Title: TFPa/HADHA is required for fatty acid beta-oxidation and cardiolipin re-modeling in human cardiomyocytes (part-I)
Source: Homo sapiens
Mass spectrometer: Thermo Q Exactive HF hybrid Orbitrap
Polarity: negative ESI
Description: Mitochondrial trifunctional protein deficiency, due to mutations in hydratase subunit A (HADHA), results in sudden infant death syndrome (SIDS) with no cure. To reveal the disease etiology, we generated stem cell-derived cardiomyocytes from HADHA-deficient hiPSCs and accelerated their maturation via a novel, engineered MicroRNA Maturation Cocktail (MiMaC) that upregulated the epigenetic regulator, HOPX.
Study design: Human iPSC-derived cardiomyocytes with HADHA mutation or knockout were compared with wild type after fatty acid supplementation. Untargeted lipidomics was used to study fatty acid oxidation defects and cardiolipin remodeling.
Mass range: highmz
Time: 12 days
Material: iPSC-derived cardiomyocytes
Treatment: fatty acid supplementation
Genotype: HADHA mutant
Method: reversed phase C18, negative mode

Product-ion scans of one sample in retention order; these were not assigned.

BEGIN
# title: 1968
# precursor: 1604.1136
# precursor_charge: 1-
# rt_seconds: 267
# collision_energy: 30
# Ion m/z	norm. int.
72.2098	18
132.4582	15
237.1758	21
304.2454	100
346.7388	19
355.5988	19
441.4532	18
712.3962	23
885.5434	23
1011.4754	18
END

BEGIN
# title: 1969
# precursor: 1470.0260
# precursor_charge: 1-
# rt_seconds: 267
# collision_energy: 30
# Ion m/z	norm. int.
137.0561	12
152.1081	11
255.2340	100
281.2481	54
304.2424	55
516.4151	11
548.4177	12
711.1150	16
721.5025	49
747.5177	62
END

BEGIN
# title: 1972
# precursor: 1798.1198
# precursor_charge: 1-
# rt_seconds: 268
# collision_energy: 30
# Ion m/z	norm. int.
74.9246	9
78.9580	39
91.8114	10
116.2838	9
131.3467	10
140.2608	11
152.9949	14
171.9166	9
234.2392	10
241.0125	85
283.2649	100
284.2704	13
295.7785	9
303.2327	45
304.2560	50
329.2451	10
448.8253	9
581.3168	14
656.7974	11
714.0636	13
885.5507	61
886.5454	59
911.5705	80
911.7612	10
912.5662	48
1320.9333	11
END

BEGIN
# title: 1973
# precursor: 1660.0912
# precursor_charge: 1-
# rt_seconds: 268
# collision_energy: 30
# Ion m/z	norm. int.
78.9578	22
80.9786	22
87.9333	25
241.0131	41
283.2646	31
303.2335	29
304.2281	62
304.2689	49
329.2520	22
340.6636	25
359.8546	24
459.9126	33
711.1418	43
911.5585	100
912.5607	95
1516.6986	27
END

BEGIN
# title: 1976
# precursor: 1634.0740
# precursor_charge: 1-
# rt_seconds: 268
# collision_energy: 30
# Ion m/z	norm. int.
78.9577	15
96.9685	3
98.3942	3
152.9951	10
223.0015	4
241.0118	21
283.2644	34
303.2331	25
304.2488	11
419.2594	10
581.3101	8
713.1489	3
885.5504	100
1116.7666	2
1408.5045	2
END

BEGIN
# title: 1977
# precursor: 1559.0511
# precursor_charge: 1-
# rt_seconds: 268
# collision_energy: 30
# Ion m/z	norm. int.
71.5988	8
78.9578	13
83.0154	8
150.8366	10
152.9947	42
183.8185	9
211.5618	9
227.3619	8
241.3500	8
241.3782	8
248.4224	10
283.2644	100
304.2283	28
304.2681	20
308.1426	9
314.0940	11
318.6180	9
419.2583	16
585.9016	10
714.0934	13
723.4948	20
810.5259	45
1194.4059	9
1373.8030	9
END

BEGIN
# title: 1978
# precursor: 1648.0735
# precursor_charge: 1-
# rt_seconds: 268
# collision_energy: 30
# Ion m/z	norm. int.
71.3808	44
82.3590	33
163.5098	42
243.7437	44
244.2998	49
283.2659	43
304.2319	100
304.2670	83
336.4878	44
389.8263	46
711.2183	64
781.9863	48
END

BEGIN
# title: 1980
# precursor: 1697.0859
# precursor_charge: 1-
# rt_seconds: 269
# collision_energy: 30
# Ion m/z	norm. int.
70.6962	5
78.9578	23
91.6241	6
120.0574	5
152.9948	31
168.1049	7
223.0012	7
241.0130	38
283.2640	74
284.2658	9
303.2342	23
304.2623	25
342.0363	6
443.7531	6
527.4296	6
674.0836	6
885.5508	79
886.5540	100
1463.7869	6
1497.4229	6
END

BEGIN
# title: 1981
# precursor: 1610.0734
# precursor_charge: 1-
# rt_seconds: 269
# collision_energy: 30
# Ion m/z	norm. int.
77.3247	4
78.9575	9
98.2502	4
122.7672	5
152.9944	9
199.0972	6
241.0116	25
279.2315	32
281.2503	20
283.2649	43
304.2502	29
419.2601	7
713.2857	8
759.9158	5
792.3450	5
861.5532	100
887.9860	5
END

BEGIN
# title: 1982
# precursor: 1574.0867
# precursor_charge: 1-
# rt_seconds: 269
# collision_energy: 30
# Ion m/z	norm. int.
75.8222	10
78.9574	11
84.2381	9
84.5561	9
85.0550	8
98.4984	8
102.1044	10
110.0168	11
149.3900	13
152.9957	12
171.7349	11
223.6139	9
246.6985	10
255.2325	11
281.2484	100
304.2487	60
333.2811	57
713.7903	21
747.5188	21
825.5620	43
832.7495	10
970.3634	9
END

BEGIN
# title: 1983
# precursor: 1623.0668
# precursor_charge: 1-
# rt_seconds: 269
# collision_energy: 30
# Ion m/z	norm. int.
99.9911	16
152.9955	34
163.6586	16
239.6084	17
283.2638	100
284.2694	19
304.2350	52
607.4200	18
780.2961	23
END

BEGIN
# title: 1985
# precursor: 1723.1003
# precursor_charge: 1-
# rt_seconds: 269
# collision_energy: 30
# Ion m/z	norm. int.
70.6638	28
78.9579	27
88.5625	29
116.8601	24
116.8710	23
121.4606	24
124.7864	25
128.9794	26
163.9408	24
241.0119	35
283.2645	53
304.2636	93
538.1974	28
713.6129	30
861.5526	100
886.5469	44
912.5714	46
END

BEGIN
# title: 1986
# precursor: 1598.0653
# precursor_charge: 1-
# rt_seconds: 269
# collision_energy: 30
# Ion m/z	norm. int.
152.9951	24
156.6405	20
281.2488	34
304.2394	100
711.1172	41
786.5295	29
819.2477	30
989.5596	26
END

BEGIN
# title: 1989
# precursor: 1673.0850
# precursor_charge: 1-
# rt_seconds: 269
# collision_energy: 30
# Ion m/z	norm. int.
72.8116	10
73.8841	8
78.9580	35
83.5687	10
109.8637	10
118.3609	9
152.9949	16
184.7373	8
241.0119	45
279.2340	57
283.2651	84
303.2335	18
304.2576	46
711.1824	14
861.5489	100
885.5521	36
END

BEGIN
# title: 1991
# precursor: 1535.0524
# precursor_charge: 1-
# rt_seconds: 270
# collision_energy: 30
# Ion m/z	norm. int.
101.2905	11
105.9172	15
152.9947	17
164.9086	13
252.4567	12
281.2490	100
289.4670	12
302.2129	12
304.2441	71
417.2411	14
538.8687	13
630.7463	12
699.4995	26
704.8911	15
713.3638	26
786.5248	51
1009.3497	12
1122.4756	12
1448.0417	13
END

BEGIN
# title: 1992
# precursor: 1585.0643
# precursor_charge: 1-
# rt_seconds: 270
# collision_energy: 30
# Ion m/z	norm. int.
78.9580	25
133.1265	21
152.9947	43
181.8144	21
283.2646	100
304.2305	49
449.2151	21
556.1564	21
749.5181	24
761.1774	23
836.5353	30
END

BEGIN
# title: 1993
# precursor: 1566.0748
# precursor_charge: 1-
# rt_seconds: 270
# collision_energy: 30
# Ion m/z	norm. int.
74.9956	38
88.9890	39
127.0755	43
144.0903	37
152.9956	58
202.9700	39
210.3792	40
249.3913	43
283.2650	100
304.2248	76
304.2635	98
370.2178	44
500.5325	40
664.4178	50
712.7376	62
898.1858	52
1546.7714	40
END

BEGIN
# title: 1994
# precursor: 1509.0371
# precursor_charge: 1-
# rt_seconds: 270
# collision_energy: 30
# Ion m/z	norm. int.
87.7301	16
97.4157	18
98.0420	22
100.4675	18
107.1583	17
131.2363	18
155.4414	18
170.8257	18
255.2344	23
283.2660	76
304.2398	100
591.8901	22
673.4789	30
711.1699	24
END

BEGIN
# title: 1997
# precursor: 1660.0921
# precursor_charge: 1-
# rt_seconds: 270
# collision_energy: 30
# Ion m/z	norm. int.
77.7565	40
120.0765	38
283.8822	39
304.2323	100
304.2704	73
602.9053	39
659.9621	45
711.2263	44
END

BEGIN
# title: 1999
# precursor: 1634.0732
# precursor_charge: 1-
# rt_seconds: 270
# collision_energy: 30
# Ion m/z	norm. int.
74.9962	10
78.9576	17
130.0591	8
135.8459	9
152.9948	12
169.8780	9
178.5822	10
179.4092	9
241.0109	42
283.2651	48
297.9859	10
303.2337	21
304.2411	57
489.3733	10
679.1920	14
713.1908	15
885.5526	100
END

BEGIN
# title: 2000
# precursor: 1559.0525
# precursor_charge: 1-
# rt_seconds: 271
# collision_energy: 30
# Ion m/z	norm. int.
78.9579	15
85.7839	14
152.9950	76
183.4922	14
283.2648	92
304.2522	100
629.4787	17
714.0880	24
809.7651	18
824.7292	17
END

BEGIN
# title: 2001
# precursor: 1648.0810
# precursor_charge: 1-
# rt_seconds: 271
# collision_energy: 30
# Ion m/z	norm. int.
75.1340	16
77.7071	15
78.9580	23
82.3462	16
89.0739	21
152.9948	29
267.5280	18
281.1916	22
283.2644	70
290.9482	21
304.2408	100
711.1558	24
729.0645	18
1043.0463	21
1092.7545	20
END

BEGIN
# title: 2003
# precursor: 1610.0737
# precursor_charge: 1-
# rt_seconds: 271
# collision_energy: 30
# Ion m/z	norm. int.
73.8079	10
78.9581	14
79.4559	9
102.4588	9
155.7411	9
241.0114	40
258.5193	11
270.1482	10
279.2336	44
283.2645	70
304.2339	55
350.7039	10
581.3121	12
713.2916	37
861.5536	100
END

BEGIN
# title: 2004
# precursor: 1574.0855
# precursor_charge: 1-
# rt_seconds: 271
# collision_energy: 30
# Ion m/z	norm. int.
93.7545	20
236.5237	19
281.2482	100
304.2252	62
304.2672	82
602.6847	20
714.2083	23
1234.2441	26
END

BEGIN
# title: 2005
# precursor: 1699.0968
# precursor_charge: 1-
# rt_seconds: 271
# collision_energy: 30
# Ion m/z	norm. int.
73.2195	13
78.9579	27
79.1601	16
86.4687	17
102.9594	16
136.8949	17
182.6395	19
193.4512	17
223.1267	17
241.0126	27
283.2638	88
304.2587	57
358.3400	19
568.1337	17
711.1913	26
861.5454	100
887.5565	22
1038.0608	21
1254.3625	24
END

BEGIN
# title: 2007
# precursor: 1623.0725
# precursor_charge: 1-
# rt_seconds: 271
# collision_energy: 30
# Ion m/z	norm. int.
72.4447	18
78.9580	24
105.2961	26
209.4527	19
281.2511	23
283.2664	74
304.2280	100
304.2697	35
378.0178	21
459.3419	22
484.0329	23
577.8834	22
714.2491	34
746.9706	25
768.0524	26
1074.3726	24
END

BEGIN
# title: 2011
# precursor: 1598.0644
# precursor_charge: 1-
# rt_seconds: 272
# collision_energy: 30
# Ion m/z	norm. int.
79.8460	17
83.6603	21
84.5059	17
97.3497	18
108.7430	16
152.9944	34
176.6353	18
239.0293	22
247.9138	18
283.2649	87
304.2552	100
641.1047	23
711.1047	26
1090.9333	21
1343.9727	21
END

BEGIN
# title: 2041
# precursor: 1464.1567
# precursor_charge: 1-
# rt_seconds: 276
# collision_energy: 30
# Ion m/z	norm. int.
78.9578	39
168.0422	40
304.2541	10
680.2815	3
687.5459	100
712.3744	4
END

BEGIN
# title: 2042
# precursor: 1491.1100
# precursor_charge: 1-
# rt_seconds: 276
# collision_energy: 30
# Ion m/z	norm. int.
78.9577	21
119.0847	11
141.8817	10
152.9940	11
168.0420	16
255.2341	11
281.2483	14
304.2420	64
687.5424	100
712.0839	19
END

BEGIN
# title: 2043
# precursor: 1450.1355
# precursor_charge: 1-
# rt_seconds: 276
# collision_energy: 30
# Ion m/z	norm. int.
78.9577	24
168.0423	22
176.0939	4
275.3036	3
304.2292	11
304.2664	7
687.4195	6
687.5445	100
710.9915	4
770.7562	4
1186.4803	4
END

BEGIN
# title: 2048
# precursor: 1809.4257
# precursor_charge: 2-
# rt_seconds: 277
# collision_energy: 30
# Ion m/z	norm. int.
74.6482	3
78.9577	19
92.9231	4
143.1752	3
168.0423	22
239.7244	3
304.2468	19
687.5450	100
688.5524	34
712.1437	4
743.7167	4
747.5702	4
769.7507	4
1281.8566	3
3274.4539	4
3325.2139	4
END

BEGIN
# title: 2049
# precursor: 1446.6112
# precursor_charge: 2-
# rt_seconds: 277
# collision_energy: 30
# Ion m/z	norm. int.
78.9576	71
168.0428	21
281.2480	23
283.2644	32
304.2287	52
304.2690	42
356.6805	18
375.2294	25
410.7660	16
687.5422	100
714.2418	35
719.2088	22
2519.3362	20
END

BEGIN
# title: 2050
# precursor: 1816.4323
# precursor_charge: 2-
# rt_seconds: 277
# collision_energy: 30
# Ion m/z	norm. int.
76.3936	3
77.3997	4
78.9578	23
83.6796	3
101.9552	3
109.7826	3
168.0426	35
271.7150	3
304.2274	6
304.2611	7
320.4512	3
687.5450	100
688.5494	36
689.5404	4
711.1801	5
2355.3552	4
END

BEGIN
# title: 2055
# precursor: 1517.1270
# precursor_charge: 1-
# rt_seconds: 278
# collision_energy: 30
# Ion m/z	norm. int.
78.9577	31
121.9049	8
168.0422	35
201.0773	8
230.2631	9
255.2330	13
272.0407	9
296.1891	9
304.2416	52
332.1892	8
687.5439	100
705.6710	10
713.3598	13
739.9352	10
1410.6064	11
1497.7205	11
END

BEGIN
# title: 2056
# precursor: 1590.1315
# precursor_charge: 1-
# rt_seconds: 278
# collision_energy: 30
# Ion m/z	norm. int.
78.9574	22
79.9717	14
121.0114	18
241.0120	25
283.2650	28
304.2500	82
305.2487	23
581.6472	16
650.3770	16
711.0531	20
711.1783	25
887.5660	100
END

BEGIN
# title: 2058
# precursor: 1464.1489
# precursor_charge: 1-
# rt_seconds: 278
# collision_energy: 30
# Ion m/z	norm. int.
78.9577	26
168.0422	29
687.5449	100
END

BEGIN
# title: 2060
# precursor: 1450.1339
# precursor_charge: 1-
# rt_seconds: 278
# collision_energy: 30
# Ion m/z	norm. int.
78.9579	23
168.0419	24
304.2350	9
687.5453	100
1385.7183	2
END

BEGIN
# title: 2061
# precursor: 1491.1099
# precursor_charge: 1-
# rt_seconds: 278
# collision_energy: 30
# Ion m/z	norm. int.
71.9824	6
78.9578	42
168.0426	28
237.2819	6
304.2563	29
522.8721	7
641.9461	7
687.5453	100
711.1606	7
822.3897	7
1023.7543	7
1037.1483	7
END

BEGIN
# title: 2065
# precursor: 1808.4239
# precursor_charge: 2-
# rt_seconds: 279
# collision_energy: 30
# Ion m/z	norm. int.
70.8036	4
78.7554	5
78.9578	19
81.4010	4
86.6252	4
94.2137	4
97.0154	3
101.0798	3
168.0426	15
186.0930	3
304.2513	20
687.5441	100
688.5503	35
955.8624	4
END

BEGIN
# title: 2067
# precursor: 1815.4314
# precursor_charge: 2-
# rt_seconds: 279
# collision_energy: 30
# Ion m/z	norm. int.
74.7382	5
78.9578	28
93.7081	4
128.1282	4
168.0423	25
240.0698	5
304.2352	29
406.4456	5
508.5891	5
687.5436	100
688.5467	35
714.3743	8
1712.6689	5
2685.4260	6
END

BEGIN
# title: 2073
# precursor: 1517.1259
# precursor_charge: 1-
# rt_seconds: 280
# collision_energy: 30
# Ion m/z	norm. int.
78.9528	9
78.9577	40
88.4534	9
91.2387	9
156.7737	9
168.0422	39
184.1167	10
232.1018	9
241.0048	9
283.2624	30
295.7612	9
304.2270	13
304.2600	24
687.5466	100
848.3245	12
1203.7136	10
1343.4929	11
1479.8234	12
END

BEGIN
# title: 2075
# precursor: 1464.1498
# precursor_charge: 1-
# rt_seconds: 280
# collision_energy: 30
# Ion m/z	norm. int.
78.9577	32
168.0423	29
304.2405	6
687.5457	100
713.3123	2
END

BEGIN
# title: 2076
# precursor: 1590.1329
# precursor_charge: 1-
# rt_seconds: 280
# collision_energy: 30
# Ion m/z	norm. int.
78.9577	17
184.8488	21
241.0102	35
283.2637	33
288.4397	20
304.2443	100
305.2465	26
600.9580	20
712.2526	29
747.7082	26
887.5670	70
888.5629	77
1425.5079	23
END

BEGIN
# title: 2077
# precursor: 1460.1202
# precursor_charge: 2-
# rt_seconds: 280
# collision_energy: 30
# Ion m/z	norm. int.
73.9184	17
78.9578	80
152.9958	30
283.2662	21
294.5749	17
304.2296	55
304.2679	33
325.2677	18
687.5477	100
688.5529	29
721.1686	19
845.3773	17
1528.3726	18
2437.8496	19
2509.4214	21
END

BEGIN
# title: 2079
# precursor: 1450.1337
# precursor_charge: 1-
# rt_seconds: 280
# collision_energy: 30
# Ion m/z	norm. int.
78.9577	29
168.0423	30
304.2636	23
421.3789	7
687.5473	100
712.3975	10
713.4819	7
END

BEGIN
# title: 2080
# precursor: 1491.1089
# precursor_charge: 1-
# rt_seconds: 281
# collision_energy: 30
# Ion m/z	norm. int.
78.9576	23
139.0070	19
304.2520	100
363.0740	18
500.0367	20
687.5430	31
712.6223	34
801.8187	20
1296.3274	23
END

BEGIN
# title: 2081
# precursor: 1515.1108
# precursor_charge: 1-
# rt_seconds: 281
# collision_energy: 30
# Ion m/z	norm. int.
71.9226	8
72.1314	7
78.9579	35
81.0710	7
91.4720	6
93.3384	7
104.5014	7
134.6135	7
138.5239	6
152.9942	55
160.8011	7
283.2650	100
304.2314	28
305.2498	27
419.2593	15
437.2614	9
712.8322	10
725.5124	43
812.5438	50
883.8509	8
1158.0753	8
END

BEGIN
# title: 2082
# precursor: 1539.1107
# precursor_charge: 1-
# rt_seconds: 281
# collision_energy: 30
# Ion m/z	norm. int.
78.9577	16
152.9949	73
187.5099	17
198.6375	22
283.2635	100
304.2394	87
419.2515	22
450.8710	22
540.3046	21
711.1331	23
749.5152	35
836.5464	34
1038.8585	19
END

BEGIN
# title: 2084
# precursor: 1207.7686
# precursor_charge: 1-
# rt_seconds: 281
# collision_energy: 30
# Ion m/z	norm. int.
87.0077	45
140.1593	11
290.0872	100
304.2557	49
508.7516	13
656.3494	10
1207.7609	67
END

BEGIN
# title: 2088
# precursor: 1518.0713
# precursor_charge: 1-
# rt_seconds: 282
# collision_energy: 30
# Ion m/z	norm. int.
78.9579	47
86.4214	8
152.9949	45
153.3017	8
283.2652	100
283.3092	9
284.2678	17
304.2218	17
304.2594	29
305.2506	19
364.1317	9
725.5125	18
755.1248	10
812.5391	14
813.5432	12
END

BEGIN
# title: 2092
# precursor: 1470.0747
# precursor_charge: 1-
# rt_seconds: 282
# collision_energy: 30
# Ion m/z	norm. int.
125.8558	7
227.2015	77
255.2330	100
304.2347	39
690.5069	97
711.1318	10
END
